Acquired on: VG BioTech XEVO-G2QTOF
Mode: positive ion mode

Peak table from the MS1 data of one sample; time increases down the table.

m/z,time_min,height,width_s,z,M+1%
542.706,2.93,7.3e2,3,-,-
610.207,2.93,6.8e2,4,-,-
601.705,2.93,6.8e2,2,-,-
376.483,2.93,6.2e2,2,-,-
425.665,2.93,9.5e2,8,2,35
628.167,2.93,7.6e2,2,-,-
434.169,2.93,6.0e2,2,-,-
147.080,2.93,1.4e3,2,-,-
461.191,2.93,1.4e3,4,-,-
249.126,2.93,1.2e3,1,-,-
600.191,2.93,8.1e2,1,-,-
555.244,2.93,6.4e2,2,1,49
490.184,2.93,5.7e2,1,-,-
424.154,2.93,4.9e2,2,-,-
609.701,2.94,8.3e2,2,1,29
465.103,2.94,8.0e2,1,-,-
971.290,2.94,6.7e2,5,-,-
618.214,2.94,5.4e2,0,-,-
281.078,2.94,5.3e2,1,-,-
161.096,2.94,5.3e2,3,-,-
616.212,2.94,4.9e2,2,-,-
440.662,2.94,4.6e2,2,-,-
666.216,2.94,4.6e2,1,1,45
628.151,2.94,7.6e2,1,-,-
257.135,2.94,5.2e2,1,2,32
535.202,2.94,5.4e2,1,-,-
533.199,2.94,9.9e2,3,-,-
542.702,2.94,6.4e2,1,2,78
468.186,2.95,1.3e3,2,-,-
631.214,2.95,8.1e2,1,-,-
478.229,2.95,5.4e2,1,-,-
249.123,2.95,1.1e3,3,-,-
265.639,2.95,5.3e2,3,-,-
121.065,2.95,4.7e2,4,-,-
440.671,2.95,4.6e2,6,-,-
534.192,2.95,4.5e2,1,-,-
347.172,2.95,4.8e2,3,-,-
663.237,2.95,8.2e2,2,1,44
609.705,2.95,6.7e2,3,-,-
307.181,2.95,6.3e2,1,-,-
971.281,2.95,4.4e2,1,-,-
544.207,2.96,8.2e2,1,-,-
426.168,2.96,8.0e2,1,2,47
387.154,2.96,6.9e2,1,1,29
252.142,2.96,5.4e2,5,-,-
455.171,2.96,4.9e2,3,-,-
234.608,2.96,5.0e2,1,-,-
534.707,2.96,5.0e2,1,-,-
257.140,2.96,4.9e2,2,-,-
600.181,2.96,4.8e2,3,-,-
503.264,2.96,4.6e2,1,-,-
544.216,2.96,9.8e2,3,-,-
281.148,2.96,5.8e2,2,-,-
469.185,2.96,5.3e2,2,-,-
234.137,2.96,4.4e2,1,-,-
663.247,2.96,7.5e2,1,-,-
628.158,2.96,6.0e2,1,-,-
632.220,2.96,5.2e2,1,-,-
461.178,2.96,5.1e2,1,-,-
616.198,2.96,5.0e2,1,-,-
660.273,2.97,9.7e2,2,-,-
633.228,2.97,1.2e3,4,-,-
544.725,2.97,4.5e2,1,-,-
631.213,2.97,6.0e2,1,-,-
387.157,2.97,6.6e2,3,-,-
455.180,2.97,6.4e2,2,-,-
257.134,2.97,6.2e2,1,-,-
424.670,2.97,1.1e3,10,-,-
440.170,2.97,1.0e3,3,-,-
280.140,2.97,7.6e2,4,-,-
609.699,2.98,6.0e2,2,2,60
543.213,2.98,4.5e2,1,-,-
426.165,2.98,7.0e2,1,-,-
503.256,2.98,6.3e2,1,-,-
542.700,2.98,4.9e2,2,-,-
594.258,2.98,4.4e2,1,1,43
631.219,2.99,1.0e3,1,-,-
434.165,2.99,5.6e2,1,2,53
534.712,2.99,5.6e2,1,2,86
110.019,2.99,4.7e2,8,-,-
376.484,2.99,5.8e2,3,-,-
468.189,2.99,5.6e2,1,-,-
281.148,2.99,5.2e2,1,-,-
385.176,2.99,8.0e2,1,-,-
153.054,2.99,5.2e2,1,-,-
440.676,2.99,4.9e2,1,-,-
503.257,3.00,7.2e2,2,-,-
600.192,3.00,7.1e2,2,-,-
441.182,3.00,6.2e2,2,-,-
648.215,3.00,5.9e2,1,1,52
158.961,3.00,1.2e3,21,-,-
616.211,3.00,5.4e2,4,2,62
502.255,3.00,1.2e3,2,-,-
456.671,3.00,5.4e2,2,-,-
660.289,3.00,4.5e2,1,-,-
500.246,3.01,1.4e3,2,-,-
648.210,3.01,5.0e2,1,1,62
594.248,3.01,4.9e2,2,-,-
449.180,3.01,4.6e2,1,-,-
426.171,3.01,1.4e3,4,-,-
266.158,3.01,1.2e3,3,-,-
426.177,3.01,9.9e2,1,-,-
456.685,3.01,7.3e2,4,-,-
337.140,3.01,6.0e2,2,-,-
455.171,3.01,4.4e2,1,-,-
233.104,3.01,1.3e3,4,-,-
249.124,3.01,9.1e2,5,-,-
631.210,3.02,6.8e2,3,-,-
544.208,3.02,5.4e2,1,-,-
235.075,3.02,8.6e2,2,-,-
971.287,3.02,5.6e2,3,-,-
440.165,3.02,8.2e2,1,-,-
601.701,3.02,5.2e2,3,-,-
616.709,3.02,4.6e2,1,-,-
144.080,3.03,6.5e2,2,-,-
153.127,3.03,6.2e2,3,-,-
610.205,3.03,4.6e2,2,-,-
352.134,3.03,7.2e2,2,-,-
252.140,3.03,6.2e2,2,-,-
632.220,3.03,4.8e2,4,-,-
349.085,3.03,4.4e2,1,-,-
633.228,3.03,7.1e2,1,-,-
121.063,3.03,5.4e2,1,-,-
544.219,3.03,4.5e2,1,-,-
456.181,3.03,1.3e3,5,-,-
633.236,3.03,9.2e2,2,-,-
130.159,3.03,6.0e2,3,-,-
631.222,3.03,5.7e2,2,-,-
502.256,3.03,1.3e3,2,-,-
617.201,3.03,7.2e2,1,-,-
329.132,3.03,6.1e2,2,-,-
343.092,3.03,5.3e2,2,-,-
472.229,3.03,4.4e2,1,-,-
609.205,3.03,6.2e2,3,-,-
182.984,3.03,4.5e2,1,-,-
377.155,3.03,4.4e2,3,-,-
500.254,3.04,9.1e2,1,-,-
385.166,3.04,5.8e2,2,-,-
130.966,3.04,4.5e2,1,-,-
343.097,3.04,7.5e2,1,-,-
120.044,3.04,6.2e2,2,-,-
441.173,3.04,5.6e2,1,-,-
953.278,3.04,5.1e2,2,-,-
311.078,3.05,5.3e2,1,-,-
499.260,3.05,4.8e2,1,-,-
602.221,3.05,8.7e2,1,-,-
663.169,3.05,6.5e2,1,-,-
265.640,3.05,5.4e2,3,-,-
138.055,3.05,5.0e2,2,-,-
633.211,3.05,4.6e2,1,-,-
663.190,3.05,1.4e3,1,-,-
762.111,3.05,7.4e2,1,-,-
352.128,3.05,5.5e2,1,-,-
174.150,3.05,4.4e2,2,-,-
265.134,3.05,1.3e3,1,2,34
394.072,3.05,5.1e2,0,-,-
557.262,3.05,5.0e2,2,-,-
605.218,3.06,1.3e3,2,-,-
337.094,3.06,1.1e3,1,-,-
174.147,3.06,4.8e2,0,-,-
958.339,3.06,7.5e2,2,-,-
561.116,3.06,5.1e2,1,-,-
190.050,3.06,1.3e3,3,-,-
401.169,3.06,5.3e2,2,-,-
663.248,3.06,4.9e2,2,-,-
394.063,3.06,8.8e2,1,-,-
561.109,3.06,8.2e2,1,-,-
1117.203,3.06,8.1e2,2,-,-
632.218,3.06,4.4e2,1,-,-
456.179,3.07,5.4e2,2,-,-
558.103,3.07,4.5e2,1,-,-
265.133,3.07,1.4e3,1,-,-
558.123,3.07,5.2e2,1,-,-
394.052,3.07,4.9e2,1,-,-
957.353,3.07,5.6e2,1,-,-
617.221,3.07,5.6e2,1,1,61
543.145,3.07,4.9e2,1,-,-
957.288,3.07,8.5e2,2,-,-
663.164,3.07,4.7e2,1,-,-
601.086,3.07,6.2e2,4,1,20
135.044,3.07,5.1e2,4,-,-
1117.179,3.07,4.5e2,1,-,-
558.110,3.08,8.6e2,1,2,87
913.201,3.08,5.8e2,1,1,57
515.119,3.08,8.2e2,1,-,-
395.056,3.08,5.4e2,3,-,-
498.193,3.08,5.1e2,1,-,-
663.233,3.08,4.7e2,1,-,-
265.138,3.08,1.0e3,2,-,-
488.210,3.08,5.8e2,1,-,-
265.154,3.09,1.2e3,5,-,-
515.115,3.09,7.6e2,1,-,-
1118.216,3.09,5.2e2,2,-,-
736.157,3.09,1.1e3,4,2,78
728.673,3.09,4.9e2,1,-,-
707.179,3.09,9.3e2,3,-,-
558.619,3.09,6.7e2,2,-,-
498.199,3.09,9.7e2,0,-,-
913.699,3.09,5.3e2,1,-,-
663.250,3.09,4.6e2,0,-,-
